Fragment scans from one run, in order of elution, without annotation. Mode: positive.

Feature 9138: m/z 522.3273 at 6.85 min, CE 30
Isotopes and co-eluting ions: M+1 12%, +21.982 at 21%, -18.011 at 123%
59.0600 | 0.90 / 79.0999 | 0.75 / 88.1114 | 0.80 / 97.0648 | 1.00 / 115.0749 | 0.89 / 154.0438 | 0.86 / 205.9793 | 0.74 / 405.4198 | 0.85

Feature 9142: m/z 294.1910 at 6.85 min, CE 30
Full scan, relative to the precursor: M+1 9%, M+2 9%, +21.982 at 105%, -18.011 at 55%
54.0808 | 0.91 / 64.9769 | 0.94 / 78.1115 | 1.00 / 95.1218 | 0.96 / 97.9559 | 0.93 / 102.8823 | 0.96

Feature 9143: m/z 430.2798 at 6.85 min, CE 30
63.4400 | 0.30 / 65.8655 | 0.31 / 88.1121 | 1.00 / 102.1278 | 0.63 / 130.9125 | 0.32 / 391.6296 | 0.33

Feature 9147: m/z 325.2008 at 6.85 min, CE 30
53.0782 | 0.91 / 78.8913 | 0.88 / 115.0093 | 0.94 / 299.0679 | 1.00

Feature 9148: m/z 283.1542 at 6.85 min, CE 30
50.3962 | 0.77 / 51.8400 | 0.85 / 83.0914 | 0.94 / 83.6598 | 0.86 / 100.2482 | 0.91 / 120.5937 | 0.89 / 180.4749 | 0.98 / 250.7417 | 1.00 / 258.2946 | 0.97

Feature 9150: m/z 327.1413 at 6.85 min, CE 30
56.0075 | 0.86 / 59.5042 | 0.76 / 127.7840 | 0.76 / 131.5041 | 0.82 / 134.6966 | 0.81 / 138.0405 | 0.96 / 252.8188 | 1.00

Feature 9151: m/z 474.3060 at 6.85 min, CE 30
59.0605 | 0.32 / 88.1121 | 1.00 / 90.1794 | 0.30 / 248.5028 | 0.31

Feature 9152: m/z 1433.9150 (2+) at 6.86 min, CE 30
202.1075 | 0.08 / 216.1236 | 0.16 / 284.1833 | 0.06 / 285.1823 | 0.21 / 298.2016 | 0.12 / 324.2195 | 0.07 / 385.2689 | 0.08 / 441.4353 | 0.05 / 485.2844 | 0.08 / 499.3016 | 0.05 / 568.3579 | 0.07 / 782.4714 | 0.07 / 1184.7477 | 0.06 / 1335.8345 | 0.06 / 1433.9216 | 1.00

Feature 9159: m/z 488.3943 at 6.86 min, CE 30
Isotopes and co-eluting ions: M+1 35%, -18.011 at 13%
53.8988 | 0.30 / 59.0602 | 0.29 / 86.8741 | 0.29 / 88.1119 | 1.00 / 95.1076 | 0.34 / 453.4013 | 0.29

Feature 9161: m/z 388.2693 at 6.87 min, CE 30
59.0603 | 0.16 / 88.1120 | 1.00 / 102.1277 | 0.16 / 325.6987 | 0.14

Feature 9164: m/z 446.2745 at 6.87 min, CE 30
88.1120 | 1.00 / 102.1280 | 0.19 / 316.9516 | 0.17 / 386.3425 | 0.48

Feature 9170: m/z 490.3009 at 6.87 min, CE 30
85.8983 | 0.26 / 88.1120 | 1.00 / 92.0821 | 0.30 / 112.9121 | 0.31 / 283.8173 | 0.35 / 454.0047 | 0.39

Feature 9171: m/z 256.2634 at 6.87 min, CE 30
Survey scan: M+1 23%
97.0070 | 0.15 / 111.0438 | 0.20 / 193.1227 | 0.24 / 199.2072 | 0.19 / 256.2634 | 1.00

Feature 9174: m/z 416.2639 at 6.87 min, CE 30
84.8574 | 0.35 / 88.1117 | 1.00 / 216.9860 | 0.46

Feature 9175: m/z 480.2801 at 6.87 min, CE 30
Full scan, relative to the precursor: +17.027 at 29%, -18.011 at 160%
52.7392 | 0.60 / 56.2211 | 0.54 / 88.1121 | 1.00 / 353.3187 | 0.52

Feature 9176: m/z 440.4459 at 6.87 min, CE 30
88.1119 | 0.33 / 182.1950 | 0.19 / 187.7893 | 0.23 / 309.8095 | 0.22 / 340.3556 | 0.34 / 440.4486 | 1.00

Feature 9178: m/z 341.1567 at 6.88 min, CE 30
61.0522 | 0.61 / 88.1119 | 0.63 / 183.0630 | 0.69 / 341.1541 | 1.00

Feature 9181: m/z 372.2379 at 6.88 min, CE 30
59.0604 | 0.30 / 88.1119 | 1.00 / 141.0229 | 0.34 / 350.1562 | 0.33

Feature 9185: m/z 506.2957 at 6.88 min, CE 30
81.0032 | 0.27 / 87.9278 | 0.26 / 88.1120 | 1.00 / 97.0647 | 0.29 / 102.1277 | 0.30 / 102.1358 | 0.30 / 150.0284 | 0.28 / 411.4038 | 0.27

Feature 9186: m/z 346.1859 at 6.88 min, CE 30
61.3476 | 0.84 / 65.7146 | 0.95 / 86.5305 | 1.00 / 92.7721 | 0.87 / 157.4132 | 0.87

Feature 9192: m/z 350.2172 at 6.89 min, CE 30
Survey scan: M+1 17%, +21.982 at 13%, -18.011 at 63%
84.1320 | 0.77 / 117.1087 | 0.72 / 154.0284 | 1.00

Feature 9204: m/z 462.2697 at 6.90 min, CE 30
66.9971 | 0.39 / 88.1119 | 1.00 / 102.1277 | 0.61 / 157.1507 | 0.38 / 159.0648 | 0.41 / 201.8577 | 0.44

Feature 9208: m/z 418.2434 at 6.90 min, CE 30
59.0603 | 0.46 / 88.1119 | 1.00 / 97.0645 | 0.33 / 109.1408 | 0.32 / 319.3163 | 0.28 / 389.6910 | 0.32

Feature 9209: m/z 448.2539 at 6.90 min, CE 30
52.5495 | 0.20 / 82.7179 | 0.20 / 86.4135 | 0.20 / 88.1120 | 1.00 / 137.6242 | 0.23 / 140.4257 | 0.19 / 146.8711 | 0.22 / 314.5156 | 0.18 / 367.6342 | 0.19 / 445.8055 | 0.21

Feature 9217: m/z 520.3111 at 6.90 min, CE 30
59.0605 | 0.62 / 88.1120 | 1.00 / 97.0647 | 0.53 / 189.9715 | 0.52 / 295.1127 | 0.55 / 329.7238 | 0.49 / 492.2404 | 0.49 / 514.7617 | 0.58

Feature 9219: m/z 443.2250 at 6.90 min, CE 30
59.0603 | 1.00 / 80.0199 | 0.92 / 90.9263 | 0.84 / 144.0900 | 0.91 / 266.3314 | 0.87 / 338.9384 | 0.91

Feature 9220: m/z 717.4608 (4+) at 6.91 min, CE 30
205.9655 | 0.18 / 231.8914 | 0.15 / 264.4679 | 0.17 / 373.1061 | 0.16 / 380.8989 | 0.16 / 439.8891 | 0.17 / 485.2893 | 0.18 / 663.4319 | 0.26 / 717.4640 | 1.00 / 894.9080 | 0.25 / 1260.5751 | 0.22 / 1610.9139 | 0.18 / 1750.3768 | 0.20

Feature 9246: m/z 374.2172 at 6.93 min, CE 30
50.8436 | 0.32 / 69.7309 | 0.33 / 74.0961 | 0.47 / 88.1119 | 1.00 / 114.6781 | 0.31 / 125.7920 | 0.30 / 137.3940 | 0.30 / 169.0874 | 0.32 / 203.6718 | 0.32 / 212.4484 | 0.38 / 216.5658 | 0.33 / 223.3844 | 0.39

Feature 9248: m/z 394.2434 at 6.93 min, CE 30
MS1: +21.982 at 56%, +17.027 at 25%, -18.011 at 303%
55.7010 | 0.99 / 68.2539 | 1.00 / 103.7354 | 0.89 / 150.9914 | 0.98

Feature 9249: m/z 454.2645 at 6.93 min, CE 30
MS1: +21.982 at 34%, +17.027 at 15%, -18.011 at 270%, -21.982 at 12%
72.2771 | 0.77 / 75.5264 | 0.85 / 88.1117 | 1.00 / 144.6787 | 0.80 / 145.4469 | 0.77 / 207.4819 | 0.71 / 211.6956 | 0.74 / 225.8404 | 0.76

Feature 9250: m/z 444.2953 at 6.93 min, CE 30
59.0603 | 0.41 / 88.1119 | 1.00 / 164.1783 | 0.40 / 220.0112 | 0.39 / 245.8932 | 0.41 / 290.1731 | 0.38 / 427.2124 | 0.40

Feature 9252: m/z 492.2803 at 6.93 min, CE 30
59.0606 | 0.61 / 71.9774 | 0.34 / 88.1120 | 0.71 / 102.1277 | 1.00

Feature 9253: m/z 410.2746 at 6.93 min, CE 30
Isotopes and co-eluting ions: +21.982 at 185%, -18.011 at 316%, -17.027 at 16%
88.1121 | 0.76 / 98.1137 | 0.86 / 123.0794 | 1.00 / 257.7372 | 0.72 / 352.9941 | 0.74

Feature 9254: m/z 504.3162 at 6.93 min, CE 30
54.9697 | 0.33 / 88.1121 | 1.00 / 287.8958 | 0.33 / 360.1642 | 0.29 / 409.3757 | 0.29

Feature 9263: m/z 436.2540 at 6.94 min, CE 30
97.0644 | 0.14 / 140.8741 | 0.11 / 149.0231 | 1.00 / 163.8446 | 0.13 / 167.0341 | 0.22

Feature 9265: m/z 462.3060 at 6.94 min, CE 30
59.0603 | 0.38 / 88.1120 | 1.00 / 97.0646 | 0.58 / 102.1275 | 0.66 / 298.3232 | 0.34 / 319.7087 | 0.35

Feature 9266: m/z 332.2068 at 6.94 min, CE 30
88.1117 | 1.00 / 104.9591 | 0.45 / 169.0867 | 0.51 / 222.6590 | 0.45 / 228.4440 | 0.46 / 242.3550 | 0.40 / 275.5608 | 0.38

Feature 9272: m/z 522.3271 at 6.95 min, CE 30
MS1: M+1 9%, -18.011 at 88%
62.7140 | 0.61 / 88.1121 | 1.00 / 122.7344 | 0.69 / 126.7565 | 0.58 / 311.6295 | 0.55 / 467.3724 | 0.61

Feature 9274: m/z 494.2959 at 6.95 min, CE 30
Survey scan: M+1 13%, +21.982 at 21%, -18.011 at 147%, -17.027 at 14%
99.0434 | 0.98 / 107.0482 | 0.94 / 120.1409 | 0.90 / 158.0239 | 1.00 / 200.2133 | 0.95 / 251.2339 | 0.92 / 260.2720 | 0.97 / 267.1630 | 0.93 / 352.0306 | 0.99

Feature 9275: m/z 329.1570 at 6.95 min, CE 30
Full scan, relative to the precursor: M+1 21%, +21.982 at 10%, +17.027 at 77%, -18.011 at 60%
59.0602 | 0.96 / 94.0077 | 0.96 / 102.7541 | 1.00 / 113.0592 | 0.83 / 126.4144 | 0.82

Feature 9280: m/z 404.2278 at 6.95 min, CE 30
56.4555 | 0.19 / 59.1056 | 0.18 / 88.1118 | 1.00 / 91.7414 | 0.18 / 327.2337 | 0.21

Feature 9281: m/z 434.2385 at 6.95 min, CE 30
55.0145 | 0.36 / 74.0965 | 0.37 / 88.1121 | 1.00 / 97.0646 | 0.32

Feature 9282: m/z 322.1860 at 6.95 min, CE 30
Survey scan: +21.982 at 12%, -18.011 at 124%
57.6594 | 0.81 / 72.4243 | 0.81 / 89.6942 | 0.77 / 105.4846 | 0.81 / 177.2286 | 1.00 / 218.9747 | 0.91

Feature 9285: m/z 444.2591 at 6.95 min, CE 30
59.0603 | 0.52 / 88.1120 | 1.00 / 233.2023 | 0.37 / 250.7197 | 0.41 / 315.8147 | 0.44

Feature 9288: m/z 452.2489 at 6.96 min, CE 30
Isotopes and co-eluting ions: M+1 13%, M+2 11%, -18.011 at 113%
61.7493 | 0.92 / 70.7264 | 0.84 / 110.8267 | 1.00 / 324.4475 | 0.91

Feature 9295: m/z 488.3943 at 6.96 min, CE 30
59.0605 | 0.37 / 64.9243 | 0.27 / 88.1119 | 1.00 / 97.0646 | 0.31 / 106.9888 | 0.30 / 225.9626 | 0.38

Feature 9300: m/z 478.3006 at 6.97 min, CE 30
59.0601 | 0.13 / 85.0652 | 0.10 / 88.1119 | 1.00 / 332.1078 | 0.10

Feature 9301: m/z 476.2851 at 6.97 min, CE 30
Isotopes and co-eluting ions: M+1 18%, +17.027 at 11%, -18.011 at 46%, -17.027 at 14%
59.0605 | 0.55 / 88.1119 | 1.00 / 160.8444 | 0.52 / 215.0104 | 0.44

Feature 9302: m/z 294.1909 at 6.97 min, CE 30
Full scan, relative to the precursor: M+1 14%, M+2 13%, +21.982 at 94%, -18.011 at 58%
51.0895 | 1.00 / 156.8298 | 1.00 / 195.3776 | 0.88

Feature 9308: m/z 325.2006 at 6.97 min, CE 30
73.2978 | 0.85 / 84.6223 | 0.82 / 86.9705 | 0.93 / 87.5589 | 0.90 / 89.4847 | 1.00 / 90.1822 | 0.88 / 206.0894 | 0.88

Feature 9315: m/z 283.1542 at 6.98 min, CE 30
73.7776 | 0.73 / 76.7718 | 0.78 / 145.0992 | 1.00 / 148.2994 | 0.86

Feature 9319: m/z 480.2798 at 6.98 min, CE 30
74.5073 | 0.70 / 78.8325 | 0.73 / 79.7261 | 0.82 / 88.1115 | 1.00 / 104.7732 | 0.70

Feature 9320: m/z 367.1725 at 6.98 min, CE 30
52.9434 | 1.00

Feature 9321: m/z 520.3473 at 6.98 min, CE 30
59.0602 | 0.46 / 88.1118 | 1.00 / 130.8762 | 0.35 / 159.1110 | 0.39 / 247.7202 | 0.36

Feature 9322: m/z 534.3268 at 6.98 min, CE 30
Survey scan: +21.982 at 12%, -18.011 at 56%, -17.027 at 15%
59.0603 | 0.92 / 113.0605 | 0.90 / 222.8778 | 1.00 / 228.8653 | 0.96

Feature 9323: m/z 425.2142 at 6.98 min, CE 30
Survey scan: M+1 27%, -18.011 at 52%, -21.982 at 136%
59.0605 | 1.00 / 124.1468 | 0.88 / 207.0336 | 0.79 / 278.1475 | 0.80

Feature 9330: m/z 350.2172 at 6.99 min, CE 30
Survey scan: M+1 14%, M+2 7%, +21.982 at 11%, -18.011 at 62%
53.9332 | 0.88 / 86.9961 | 0.86 / 98.0583 | 0.89 / 105.9613 | 0.89 / 248.8844 | 1.00 / 264.1840 | 0.89 / 269.6989 | 0.82

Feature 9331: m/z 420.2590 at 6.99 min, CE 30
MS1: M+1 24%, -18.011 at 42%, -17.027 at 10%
59.0602 | 0.66 / 74.0606 | 0.53 / 74.0965 | 0.64 / 99.0437 | 1.00 / 121.0130 | 0.52

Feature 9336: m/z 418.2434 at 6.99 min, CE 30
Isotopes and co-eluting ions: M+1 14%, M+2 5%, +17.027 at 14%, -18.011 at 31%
74.0959 | 0.46 / 83.2306 | 0.43 / 88.1119 | 1.00 / 97.3332 | 0.50 / 101.1594 | 0.37 / 102.1280 | 0.49 / 112.6127 | 0.43 / 117.6812 | 0.38

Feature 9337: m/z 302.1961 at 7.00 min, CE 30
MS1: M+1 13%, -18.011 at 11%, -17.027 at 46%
79.3925 | 1.00

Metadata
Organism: Caenorhabditis elegans
Mass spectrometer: Thermo Orbitrap ID-X Tribrid
Time: day 1 adult
Method: positive mode lipidomics, C18
Medium: NGM plates with OP50, 51 mM NaCl
Material: whole worms (day 1 adults)
Genotype: osm-8(dr170) mutant
Run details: sample source: C.Elegans tissue
Dataset: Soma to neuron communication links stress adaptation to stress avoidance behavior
